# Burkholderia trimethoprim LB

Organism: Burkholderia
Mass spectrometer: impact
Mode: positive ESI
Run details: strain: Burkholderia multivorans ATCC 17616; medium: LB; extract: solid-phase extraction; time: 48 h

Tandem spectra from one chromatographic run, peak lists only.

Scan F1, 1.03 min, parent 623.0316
623.0318 = 100; 621.3280 = 56; 558.0184 = 40; 540.0057 = 86; 477.9894 = 56; 393.9697 = 42; 331.9547 = 34; 244.1663 = 36;
70.0648 = 43

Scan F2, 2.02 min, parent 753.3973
753.3965 = 100; 481.2257 = 9; 350.2022 = 6; 263.1711 = 10; 245.1599 = 5; 131.0812 = 14; 114.0546 = 5; 113.0716 = 5;
105.1019 = 14; 88.0749 = 8; 86.0596 = 14; 70.0658 = 4

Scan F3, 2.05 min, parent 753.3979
753.3968 = 100; 481.2270 = 9; 350.2041 = 9; 263.1712 = 12; 245.1596 = 6; 131.0815 = 13; 114.0547 = 7; 113.0719 = 5;
105.1018 = 14; 88.0751 = 9; 86.0599 = 13

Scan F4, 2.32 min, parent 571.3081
571.3087 = 18; 342.2024 = 2; 329.1809 = 4; 243.1331 = 5; 231.1164 = 9; 230.1132 = 100; 216.1419 = 3; 215.1387 = 33;
213.0866 = 8; 197.1288 = 5; 133.0608 = 5; 86.0961 = 3; 72.0802 = 4; 70.0645 = 15

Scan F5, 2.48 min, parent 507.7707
507.7707 = 64; 499.2655 = 16; 498.7654 = 23; 474.2101 = 16; 399.7157 = 11; 363.1770 = 21; 346.1512 = 12; 345.1665 = 13;
315.1737 = 15; 314.1704 = 100; 266.1242 = 22; 217.1177 = 75; 110.0709 = 19; 70.0646 = 43

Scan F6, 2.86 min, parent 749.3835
739.4080 = 9; 738.4058 = 39; 737.4026 = 100; 719.3917 = 2; 465.2299 = 6; 334.2088 = 9; 247.1764 = 8; 244.1670 = 2

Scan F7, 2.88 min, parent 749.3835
739.4081 = 9; 738.4055 = 38; 737.4026 = 100; 595.3078 = 2; 489.1901 = 3; 465.2319 = 8; 335.2103 = 2; 334.2085 = 12;
247.1770 = 9; 244.1661 = 3; 131.0824 = 3; 89.1075 = 3; 86.0595 = 3; 72.0808 = 2

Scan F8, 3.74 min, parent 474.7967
474.7958 = 12; 245.1316 = 6; 244.1289 = 37; 230.1575 = 11; 229.1542 = 100; 226.1551 = 4; 219.0794 = 8; 183.1492 = 4;
171.0760 = 14; 147.0761 = 9; 130.0496 = 3; 129.1021 = 4; 104.0527 = 3; 70.0647 = 28

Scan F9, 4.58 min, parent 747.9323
531.3012 = 29; 530.2974 = 87; 489.2347 = 5; 376.2230 = 7; 308.1976 = 7; 302.1501 = 8; 263.1395 = 8; 244.1659 = 6;
230.1584 = 12; 229.1547 = 100; 211.1443 = 9; 183.1489 = 7; 155.0814 = 17; 70.0647 = 9

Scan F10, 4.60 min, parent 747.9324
531.3007 = 27; 530.2975 = 82; 489.2358 = 7; 376.2230 = 6; 308.1971 = 6; 302.1511 = 7; 263.1391 = 9; 230.1580 = 13;
229.1548 = 100; 211.1444 = 7; 183.1495 = 7; 155.0812 = 17; 127.0864 = 5; 70.0649 = 9

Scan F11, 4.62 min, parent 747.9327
531.3005 = 26; 530.2963 = 82; 489.2347 = 9; 376.2236 = 6; 326.1707 = 8; 302.1497 = 8; 263.1383 = 13; 261.1222 = 6;
230.1573 = 15; 229.1542 = 100; 211.1440 = 8; 183.1491 = 6; 155.0811 = 17; 70.0647 = 8

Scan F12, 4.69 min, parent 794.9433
532.3051 = 4; 531.3017 = 19; 530.2980 = 62; 399.2032 = 3; 376.2241 = 7; 302.1504 = 9; 274.1557 = 3; 230.1588 = 12;
229.1549 = 100; 155.0815 = 14; 127.0869 = 4; 120.0805 = 3; 70.0651 = 3

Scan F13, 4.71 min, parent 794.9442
532.3053 = 3; 531.3018 = 20; 530.2981 = 65; 399.2044 = 3; 376.2239 = 6; 302.1507 = 9; 274.1557 = 3; 230.1579 = 12;
229.1551 = 100; 155.0818 = 14; 127.0868 = 3; 120.0809 = 3; 70.0648 = 2

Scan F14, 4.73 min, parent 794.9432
532.3053 = 3; 531.3019 = 20; 530.2986 = 66; 399.2041 = 3; 376.2248 = 6; 302.1508 = 10; 274.1559 = 2; 230.1582 = 12;
229.1552 = 100; 155.0819 = 13; 127.0871 = 3; 120.0812 = 2; 70.0650 = 2

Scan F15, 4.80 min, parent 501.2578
501.2599 = 4; 337.2233 = 3; 245.1290 = 4; 233.1299 = 5; 231.1169 = 10; 230.1140 = 100; 217.1341 = 5; 213.0871 = 10;
183.1496 = 8; 155.0817 = 10; 136.0758 = 7; 133.0615 = 4; 86.0962 = 4; 70.0650 = 33

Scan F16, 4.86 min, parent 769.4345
680.3958 = 5; 532.3037 = 8; 531.3004 = 31; 530.2970 = 73; 376.2232 = 6; 337.2231 = 4; 302.1508 = 8; 230.1580 = 17;
230.1137 = 8; 229.1546 = 100; 226.1185 = 4; 155.0813 = 16; 127.0864 = 6; 70.0648 = 5

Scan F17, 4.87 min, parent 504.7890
468.2452 = 5; 339.2032 = 6; 325.1874 = 4; 231.1166 = 10; 230.1134 = 100; 226.1186 = 18; 213.0873 = 9; 198.1245 = 4;
197.1286 = 5; 133.0606 = 5; 101.0707 = 5; 86.0963 = 4; 72.0803 = 4; 70.0648 = 23

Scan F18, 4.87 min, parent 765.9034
594.3252 = 7; 532.3032 = 5; 531.2999 = 27; 530.2971 = 84; 376.2232 = 7; 365.2187 = 9; 337.2235 = 9; 302.1501 = 9;
244.1292 = 7; 230.1575 = 13; 230.1139 = 8; 229.1545 = 100; 155.0814 = 17; 70.0647 = 5

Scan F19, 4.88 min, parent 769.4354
680.3966 = 4; 567.3139 = 4; 532.3032 = 8; 531.3004 = 34; 530.2968 = 76; 468.2453 = 4; 376.2231 = 6; 302.1499 = 8;
230.1579 = 17; 230.1137 = 7; 229.1545 = 100; 155.0813 = 18; 127.0864 = 4; 70.0648 = 5

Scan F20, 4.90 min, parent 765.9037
594.3233 = 7; 532.3032 = 5; 531.3002 = 26; 530.2967 = 86; 376.2236 = 6; 365.2184 = 10; 337.2237 = 8; 302.1495 = 9;
230.1576 = 13; 230.1133 = 9; 229.1546 = 100; 155.0812 = 17; 127.0868 = 5; 70.0648 = 4

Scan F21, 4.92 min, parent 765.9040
594.3246 = 7; 532.3030 = 4; 531.3006 = 23; 530.2972 = 80; 376.2230 = 6; 365.2185 = 10; 337.2233 = 8; 302.1503 = 9;
230.1576 = 12; 230.1133 = 8; 229.1545 = 100; 155.0814 = 16; 127.0867 = 6; 70.0648 = 5

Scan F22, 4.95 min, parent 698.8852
698.8829 = 100; 391.1979 = 8; 365.2177 = 7; 337.2227 = 10; 245.1285 = 6; 231.1171 = 9; 230.1134 = 90; 229.1550 = 10;
226.1184 = 7; 213.0865 = 8; 211.1436 = 8; 183.1490 = 14; 133.0599 = 5; 70.0648 = 24

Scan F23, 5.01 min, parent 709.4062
709.4053 = 26; 700.9003 = 4; 700.4009 = 5; 567.3341 = 9; 566.3294 = 32; 453.2467 = 11; 340.1609 = 5; 316.1876 = 8;
230.1143 = 5; 229.1547 = 8; 216.1419 = 11; 215.1390 = 100; 101.0711 = 5; 70.0650 = 13

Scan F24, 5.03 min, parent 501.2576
501.2594 = 4; 337.2249 = 4; 261.1235 = 5; 245.1286 = 5; 233.1286 = 5; 231.1167 = 11; 230.1137 = 100; 217.1342 = 4;
213.0876 = 9; 183.1494 = 9; 155.0815 = 12; 136.0760 = 6; 120.0807 = 5; 70.0649 = 31

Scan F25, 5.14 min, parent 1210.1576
1004.5178 = 4; 1003.5146 = 17; 1002.5118 = 58; 1001.5086 = 100; 852.4854 = 2; 594.3278 = 5

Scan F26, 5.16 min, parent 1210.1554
1004.5187 = 4; 1003.5159 = 20; 1002.5132 = 60; 1001.5097 = 100; 852.4850 = 3; 595.3276 = 2; 594.3267 = 5

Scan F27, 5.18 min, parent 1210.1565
1004.5165 = 4; 1003.5128 = 20; 1002.5112 = 59; 1001.5078 = 100; 852.4828 = 3; 594.3259 = 5

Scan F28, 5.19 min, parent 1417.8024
1417.8043 = 100; 1002.5087 = 1; 1001.5077 = 1; 852.4830 = 3

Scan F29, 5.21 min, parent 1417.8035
1417.8024 = 100; 1001.5048 = 1; 853.4838 = 1; 852.4804 = 2; 790.4141 = 1

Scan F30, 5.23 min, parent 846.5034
440.2511 = 5; 276.1998 = 15; 275.1964 = 100; 215.1394 = 3; 149.0921 = 4; 131.0815 = 11; 116.0706 = 3; 114.0546 = 3

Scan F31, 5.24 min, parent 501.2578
337.2244 = 4; 261.1235 = 5; 245.1289 = 4; 233.1285 = 6; 231.1169 = 10; 230.1137 = 100; 217.1336 = 4; 213.0876 = 10;
183.1493 = 9; 155.0816 = 12; 136.0756 = 6; 133.0607 = 4; 120.0809 = 5; 70.0649 = 30

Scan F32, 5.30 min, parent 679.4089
679.4028 = 8; 573.3499 = 2; 312.1937 = 3; 244.1288 = 2; 229.1553 = 3; 214.1268 = 13; 213.1236 = 100; 211.1438 = 4;
197.1279 = 3; 183.1496 = 4; 116.0710 = 5; 86.0965 = 2; 72.0805 = 3; 70.0650 = 10

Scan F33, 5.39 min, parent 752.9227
752.9218 = 29; 751.3701 = 8; 654.3631 = 10; 653.3588 = 27; 395.2673 = 11; 361.1962 = 12; 360.1925 = 100; 340.1621 = 12;
296.1981 = 32; 263.1394 = 16; 215.1400 = 51; 211.1443 = 8; 197.1295 = 17; 70.0653 = 11

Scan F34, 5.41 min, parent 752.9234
752.9229 = 28; 751.3685 = 9; 653.3605 = 20; 552.3762 = 8; 395.2677 = 10; 361.1961 = 12; 360.1929 = 100; 340.1631 = 8;
296.1979 = 33; 263.1397 = 15; 226.1202 = 9; 215.1396 = 40; 197.1288 = 19; 70.0650 = 10

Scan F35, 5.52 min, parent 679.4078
679.4030 = 5; 312.1909 = 3; 214.1263 = 10; 213.1228 = 100; 211.1431 = 3; 116.0705 = 5; 70.0647 = 7

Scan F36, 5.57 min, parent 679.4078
679.4065 = 6; 312.1908 = 3; 214.1264 = 11; 213.1231 = 100; 211.1456 = 2; 116.0706 = 5; 72.0804 = 2; 70.0648 = 7

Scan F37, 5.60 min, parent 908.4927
792.4202 = 12; 791.4178 = 42; 790.4135 = 100; 683.3969 = 5; 682.3911 = 13; 552.3765 = 4; 530.2993 = 4; 384.2330 = 9;
383.2301 = 43; 344.1822 = 5; 286.1761 = 5; 261.1241 = 5; 229.1552 = 16; 213.1233 = 4

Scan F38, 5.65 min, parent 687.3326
687.3316 = 58; 678.8234 = 6; 534.2211 = 7; 441.2549 = 6; 440.2504 = 26; 309.1452 = 5; 288.1192 = 11; 230.1572 = 13;
229.1547 = 100; 217.0818 = 18; 212.1038 = 16; 183.1495 = 6; 167.0820 = 8; 70.0648 = 25

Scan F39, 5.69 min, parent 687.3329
687.3307 = 53; 678.8218 = 6; 619.2701 = 6; 534.2203 = 9; 441.2528 = 7; 440.2500 = 34; 309.1446 = 6; 288.1192 = 13;
230.1576 = 13; 229.1547 = 100; 217.0817 = 20; 212.1031 = 15; 167.0817 = 6; 70.0648 = 19

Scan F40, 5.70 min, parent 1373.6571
1373.6537 = 100; 1145.5104 = 1; 935.4153 = 4; 934.4111 = 8; 916.3978 = 1; 553.3380 = 2; 441.2530 = 3; 440.2504 = 12;
229.1544 = 1

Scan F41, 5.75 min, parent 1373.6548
1373.6552 = 100; 935.4170 = 4; 934.4110 = 9; 441.2554 = 2; 440.2505 = 10; 229.1539 = 1

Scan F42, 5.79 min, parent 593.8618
593.8619 = 15; 325.1877 = 10; 245.1325 = 13; 244.1294 = 100; 227.1020 = 5; 226.1189 = 12; 211.1445 = 6; 197.1286 = 3;
183.1501 = 4; 147.0766 = 17; 130.0497 = 3; 116.0710 = 3; 86.0960 = 5; 70.0647 = 19

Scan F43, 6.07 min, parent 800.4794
800.4723 = 100; 572.3267 = 14; 544.3264 = 7; 475.2678 = 7; 473.2761 = 12; 459.2362 = 9; 439.2924 = 10; 362.1832 = 31;
249.0990 = 8; 245.1304 = 9; 244.1295 = 54; 229.1544 = 52; 211.1444 = 11; 183.1489 = 9

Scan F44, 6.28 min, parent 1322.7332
1322.7334 = 100; 1079.6331 = 3; 1078.6277 = 5; 950.5679 = 2; 829.4340 = 3; 828.4315 = 14; 827.4291 = 32; 593.3664 = 2;
584.3270 = 2; 583.3245 = 7; 497.3158 = 3; 496.3138 = 15; 455.2659 = 3; 397.2452 = 6

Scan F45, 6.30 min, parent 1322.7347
1322.7332 = 100; 1079.6328 = 3; 1078.6287 = 5; 926.4964 = 3; 829.4334 = 4; 828.4323 = 13; 827.4286 = 32; 593.3657 = 3;
584.3269 = 2; 583.3242 = 7; 497.3162 = 4; 496.3125 = 13; 455.2670 = 3; 397.2441 = 6

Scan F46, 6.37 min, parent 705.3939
705.3930 = 25; 530.2984 = 6; 337.2240 = 6; 310.2134 = 5; 244.1296 = 4; 231.1170 = 12; 230.1578 = 5; 230.1140 = 100;
229.1549 = 27; 213.0877 = 6; 211.1447 = 6; 183.1497 = 7; 155.0815 = 6; 70.0652 = 18

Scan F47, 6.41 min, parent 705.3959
705.3926 = 21; 530.2977 = 5; 409.2812 = 4; 365.2201 = 4; 337.2250 = 7; 310.2137 = 5; 231.1173 = 10; 230.1138 = 100;
229.1553 = 24; 213.0876 = 7; 211.1445 = 5; 183.1495 = 6; 155.0815 = 5; 70.0649 = 22

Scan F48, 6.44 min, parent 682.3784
682.3765 = 29; 561.3382 = 4; 440.2499 = 4; 245.1145 = 23; 244.1289 = 100; 229.1545 = 6; 227.1027 = 7; 226.1545 = 11;
217.1340 = 5; 211.1439 = 4; 183.1488 = 3; 147.0765 = 14; 86.0964 = 4; 70.0649 = 17

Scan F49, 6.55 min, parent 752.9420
752.9428 = 17; 459.2616 = 4; 361.1958 = 19; 360.1927 = 100; 326.2087 = 7; 264.1411 = 4; 263.1400 = 25; 230.1156 = 4;
229.1564 = 5; 215.1395 = 4; 211.1445 = 9; 183.1497 = 6; 72.0803 = 4; 70.0652 = 9

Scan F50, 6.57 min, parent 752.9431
752.9410 = 17; 750.9340 = 3; 459.2614 = 4; 362.1972 = 3; 361.1953 = 21; 360.1923 = 100; 326.2067 = 4; 264.1433 = 5;
263.1395 = 28; 229.1548 = 4; 211.1444 = 6; 183.1501 = 4; 72.0805 = 3; 70.0649 = 7

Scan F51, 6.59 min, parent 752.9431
752.9421 = 14; 459.2607 = 3; 362.1987 = 3; 361.1960 = 21; 360.1926 = 100; 264.1436 = 6; 263.1397 = 31; 229.1549 = 3;
211.1444 = 7; 197.1291 = 3; 195.1132 = 3; 183.1497 = 3; 72.0807 = 3; 70.0650 = 8

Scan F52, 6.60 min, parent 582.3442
582.3441 = 8; 553.3354 = 8; 440.2518 = 4; 310.2131 = 7; 245.1319 = 14; 244.1297 = 100; 227.1027 = 4; 217.1346 = 4;
211.1445 = 12; 183.1495 = 9; 155.0816 = 8; 147.0771 = 16; 127.0864 = 5; 70.0651 = 16

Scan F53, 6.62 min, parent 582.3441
582.3428 = 8; 553.3343 = 10; 440.2499 = 4; 310.2133 = 7; 245.1315 = 15; 244.1295 = 100; 227.1028 = 4; 211.1447 = 12;
183.1493 = 9; 155.0816 = 10; 147.0766 = 19; 127.0869 = 5; 86.0966 = 4; 70.0648 = 15

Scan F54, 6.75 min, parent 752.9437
752.9406 = 11; 459.2606 = 4; 362.1980 = 3; 361.1953 = 21; 360.1919 = 100; 264.1424 = 4; 263.1392 = 28; 211.1448 = 2;
72.0806 = 2; 70.0650 = 5

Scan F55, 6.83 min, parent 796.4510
796.4477 = 59; 740.4161 = 7; 739.4096 = 16; 316.1884 = 10; 302.1512 = 6; 245.1141 = 13; 230.1138 = 7; 229.1549 = 8;
216.1428 = 9; 215.1393 = 100; 211.1448 = 6; 183.1505 = 6; 155.0820 = 10; 70.0649 = 13

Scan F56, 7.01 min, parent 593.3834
593.3831 = 12; 439.2921 = 8; 324.2284 = 4; 310.2123 = 9; 254.1507 = 6; 245.1324 = 12; 244.1297 = 100; 229.1551 = 31;
227.1025 = 5; 211.1447 = 22; 183.1496 = 13; 147.0767 = 16; 130.0500 = 4; 70.0649 = 19

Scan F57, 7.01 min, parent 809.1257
809.1247 = 49; 807.4862 = 8; 807.4382 = 12; 806.9329 = 11; 806.4302 = 9; 583.3248 = 9; 566.3297 = 8; 342.1813 = 6;
246.1170 = 11; 245.1136 = 100; 231.1173 = 8; 230.1142 = 47; 215.1395 = 18; 70.0649 = 17

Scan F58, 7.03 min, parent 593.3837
593.3819 = 14; 439.2921 = 6; 324.2291 = 4; 310.2128 = 9; 254.1506 = 7; 245.1329 = 12; 244.1292 = 100; 229.1550 = 31;
227.1028 = 6; 211.1443 = 22; 183.1493 = 14; 147.0766 = 19; 86.0965 = 5; 70.0649 = 21

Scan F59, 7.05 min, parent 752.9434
752.9396 = 19; 459.2602 = 4; 361.1953 = 22; 360.1919 = 100; 264.1423 = 6; 263.1395 = 36; 229.1556 = 6; 211.1440 = 5;
195.1127 = 4; 183.1493 = 3; 126.0546 = 4; 86.0964 = 3; 72.0808 = 5; 70.0650 = 9

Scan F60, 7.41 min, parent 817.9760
817.9711 = 35; 809.4814 = 4; 594.3240 = 4; 473.2773 = 8; 365.2183 = 3; 337.2223 = 5; 245.1164 = 4; 231.1166 = 13;
230.1139 = 100; 213.0886 = 3; 211.1443 = 5; 183.1496 = 8; 133.0607 = 3; 70.0650 = 14

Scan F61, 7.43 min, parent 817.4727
817.4680 = 35; 809.4789 = 4; 594.3227 = 4; 473.2772 = 6; 365.2176 = 5; 337.2241 = 7; 231.1169 = 10; 230.1136 = 100;
229.1552 = 3; 213.0868 = 3; 211.1447 = 5; 183.1493 = 7; 155.0812 = 3; 70.0649 = 11

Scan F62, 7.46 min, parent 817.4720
817.4677 = 34; 809.9823 = 4; 809.4791 = 4; 473.2742 = 6; 365.2175 = 3; 337.2245 = 5; 245.1154 = 3; 231.1170 = 9;
230.1134 = 100; 229.1545 = 3; 213.0870 = 5; 211.1441 = 5; 183.1485 = 6; 70.0649 = 14

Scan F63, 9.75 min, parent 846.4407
437.1940 = 19; 433.2420 = 7; 432.2376 = 23; 416.2136 = 14; 415.2114 = 56; 281.1375 = 10; 147.0644 = 6; 136.0842 = 4;
135.0801 = 34; 129.0544 = 5; 120.0887 = 10; 119.0854 = 100

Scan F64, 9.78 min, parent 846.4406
437.1932 = 17; 433.2410 = 7; 432.2384 = 20; 416.2154 = 11; 415.2117 = 55; 281.1402 = 10; 147.0655 = 6; 136.0846 = 4;
135.0801 = 33; 129.0547 = 6; 120.0892 = 8; 119.0855 = 100

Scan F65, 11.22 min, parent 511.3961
268.1967 = 15; 267.1927 = 100; 267.1109 = 10; 119.0848 = 8

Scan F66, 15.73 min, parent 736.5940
558.4449 = 5; 557.9420 = 10; 557.4407 = 15; 382.3007 = 18; 381.2973 = 100; 379.2933 = 3; 378.7910 = 14; 378.2893 = 28;
245.1590 = 3

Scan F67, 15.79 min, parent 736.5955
558.4449 = 4; 557.9438 = 12; 557.4420 = 16; 382.3009 = 19; 381.2972 = 100; 379.2925 = 3; 378.7910 = 13; 378.2896 = 26;
245.1580 = 4

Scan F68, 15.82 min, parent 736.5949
558.4446 = 3; 557.9423 = 9; 557.4413 = 12; 382.3006 = 17; 381.2973 = 100; 379.2922 = 3; 378.7907 = 10; 378.2891 = 20;
245.1588 = 3

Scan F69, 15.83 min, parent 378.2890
378.2887 = 100; 341.3054 = 42; 341.2368 = 22; 323.2258 = 24; 267.2679 = 24; 131.0016 = 42; 112.0277 = 25

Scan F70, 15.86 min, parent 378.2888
378.2877 = 100; 341.3036 = 28; 323.2257 = 20; 131.0013 = 28; 112.0281 = 18

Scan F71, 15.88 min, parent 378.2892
378.2878 = 100; 342.3067 = 16; 341.3040 = 25; 323.2266 = 17; 267.2668 = 21; 131.0008 = 27; 112.0289 = 20

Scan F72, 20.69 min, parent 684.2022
684.2013 = 100; 429.0878 = 51; 359.0286 = 50; 355.0706 = 40; 341.0182 = 63; 281.0511 = 22; 266.9994 = 27; 239.0957 = 27;
225.0433 = 32; 221.0847 = 60; 207.0321 = 27; 149.0448 = 36; 147.0655 = 47; 73.0463 = 69

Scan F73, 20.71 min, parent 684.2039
684.2003 = 76; 429.0883 = 42; 359.0294 = 52; 355.0707 = 43; 341.0189 = 72; 281.0514 = 29; 266.9992 = 33; 239.0950 = 31;
225.0435 = 40; 221.0844 = 73; 207.0323 = 43; 149.0452 = 42; 147.0657 = 64; 73.0464 = 100

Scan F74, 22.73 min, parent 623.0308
623.0309 = 100; 540.0063 = 92; 477.9880 = 41; 455.9901 = 33; 393.9709 = 43

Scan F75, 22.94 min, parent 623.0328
623.0312 = 100; 558.0161 = 34; 540.0074 = 93; 477.9907 = 32; 475.9952 = 39; 415.9728 = 24; 393.9708 = 36; 331.9538 = 31

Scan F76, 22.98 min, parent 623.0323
623.0304 = 100; 558.0142 = 36; 540.0056 = 83; 477.9897 = 37; 475.9967 = 35; 455.9894 = 28; 415.9726 = 30; 393.9700 = 28;
331.9543 = 28

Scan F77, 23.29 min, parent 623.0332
623.0317 = 100; 558.0176 = 37; 540.0081 = 78; 477.9888 = 43; 475.9942 = 35; 455.9888 = 33; 415.9745 = 22; 393.9710 = 41;
331.9550 = 31

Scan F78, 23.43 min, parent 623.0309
623.0294 = 100; 558.0167 = 32; 540.0052 = 82; 477.9905 = 39; 475.9943 = 24; 415.9739 = 19; 413.9763 = 23; 393.9687 = 33;
351.9594 = 19; 331.9551 = 27

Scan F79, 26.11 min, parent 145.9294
145.9294 = 100; 143.9588 = 5; 143.9341 = 5; 142.9666 = 5; 141.9578 = 6; 135.9454 = 4; 129.9526 = 3; 128.9502 = 53;
126.9560 = 3; 117.9345 = 5; 115.9644 = 3; 114.9712 = 4; 114.9573 = 2; 105.9343 = 6
